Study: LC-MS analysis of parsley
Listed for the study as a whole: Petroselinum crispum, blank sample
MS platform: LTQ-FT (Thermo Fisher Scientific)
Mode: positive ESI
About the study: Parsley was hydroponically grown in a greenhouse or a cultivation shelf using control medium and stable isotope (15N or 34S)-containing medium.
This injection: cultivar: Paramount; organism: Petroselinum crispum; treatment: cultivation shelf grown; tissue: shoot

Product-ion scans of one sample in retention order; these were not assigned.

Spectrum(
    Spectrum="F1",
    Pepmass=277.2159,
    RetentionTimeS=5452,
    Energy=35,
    ms2={121.1148: 0.24, 135.1225: 0.34, 149.1165: 0.54, 161.0659: 0.25, 163.0988: 0.30, 221.2014: 0.33, 231.0907: 0.33, 235.1248: 0.30, 241.2542: 0.62, 259.2595: 1.00}
)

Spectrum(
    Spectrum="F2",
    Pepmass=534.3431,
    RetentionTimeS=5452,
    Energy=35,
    ms2={389.3498: 0.17, 420.2494: 0.20, 431.9783: 0.21, 474.7164: 0.22, 475.4417: 0.20, 488.5392: 0.20, 498.4105: 0.19, 506.3222: 0.17, 515.4141: 0.63, 516.4925: 1.00}
)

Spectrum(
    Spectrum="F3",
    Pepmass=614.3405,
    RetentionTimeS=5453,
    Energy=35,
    ms2={311.3327: 0.22, 337.0434: 0.19, 365.2670: 0.21, 386.2271: 0.17, 393.3449: 0.22, 515.4955: 0.16, 553.4821: 0.18, 568.2489: 0.35, 595.6171: 1.00, 596.6560: 0.86}
)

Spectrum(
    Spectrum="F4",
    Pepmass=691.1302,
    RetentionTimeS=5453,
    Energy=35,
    ms2={407.3070: 0.12, 419.5093: 0.21, 529.4070: 1.00, 575.6081: 0.13, 631.7216: 0.13, 645.4875: 0.13, 647.5746: 0.15, 654.4673: 0.14, 672.5972: 0.65, 673.5413: 0.50}
)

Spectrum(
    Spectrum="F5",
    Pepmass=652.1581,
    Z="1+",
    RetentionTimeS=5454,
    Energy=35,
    ms2={271.0707: 1.00, 272.0700: 0.19, 433.1531: 0.03, 475.1906: 0.05, 493.3694: 0.11, 494.5063: 0.03, 519.1736: 0.61, 520.1790: 0.16, 565.1638: 0.07, 633.8232: 0.07}
)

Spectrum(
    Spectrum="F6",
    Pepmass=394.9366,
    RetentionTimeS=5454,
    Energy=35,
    ms2={147.0113: 0.16, 304.2975: 0.09, 333.8109: 0.09, 335.2857: 0.10, 337.3645: 0.12, 348.2606: 0.73, 349.3919: 0.30, 353.2717: 0.26, 376.3168: 0.50, 377.2656: 1.00}
)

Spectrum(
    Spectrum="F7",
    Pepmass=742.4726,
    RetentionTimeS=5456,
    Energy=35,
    ms2={235.2264: 0.20, 511.9325: 0.25, 522.6446: 0.26, 555.3862: 0.27, 588.8826: 0.35, 630.2008: 0.20, 681.4904: 0.21, 714.5010: 0.24, 723.6285: 0.55, 724.4868: 1.00}
)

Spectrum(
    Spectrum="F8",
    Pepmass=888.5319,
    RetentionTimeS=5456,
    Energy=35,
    ms2={529.6194: 0.30, 591.4313: 0.25, 631.3234: 1.00, 659.5469: 0.47, 660.6002: 0.23, 725.9021: 0.42, 754.0837: 0.32, 843.7582: 0.50, 869.4488: 0.59, 870.5619: 0.39}
)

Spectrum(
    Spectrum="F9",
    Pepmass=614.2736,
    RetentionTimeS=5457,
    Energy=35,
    ms2={459.7638: 0.19, 539.1449: 0.23, 553.2659: 0.19, 554.2526: 0.29, 567.7568: 0.14, 577.5446: 0.18, 578.5433: 0.14, 595.4305: 1.00, 596.4351: 0.66, 605.1121: 0.15}
)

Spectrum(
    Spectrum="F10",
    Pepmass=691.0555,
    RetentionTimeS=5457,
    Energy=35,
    ms2={319.0820: 0.22, 511.4139: 0.15, 528.4172: 0.14, 529.3667: 0.56, 547.6423: 0.12, 603.9064: 0.12, 628.6567: 0.13, 646.1641: 0.13, 672.4573: 1.00, 673.4688: 0.39}
)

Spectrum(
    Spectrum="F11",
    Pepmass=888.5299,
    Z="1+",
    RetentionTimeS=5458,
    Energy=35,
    ms2={631.4675: 1.00, 632.4265: 0.22, 659.7523: 0.23, 660.5278: 0.29, 668.4147: 0.21, 675.5858: 0.18, 830.5090: 0.17, 844.6480: 0.18, 869.6033: 0.38, 870.6960: 0.21}
)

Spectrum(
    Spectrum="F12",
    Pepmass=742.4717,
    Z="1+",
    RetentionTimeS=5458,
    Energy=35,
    ms2={470.8080: 0.24, 509.4787: 0.22, 569.4908: 0.25, 580.8756: 0.29, 584.3480: 0.28, 668.2357: 0.26, 696.4295: 0.37, 706.1332: 0.25, 723.5360: 0.37, 724.5434: 1.00}
)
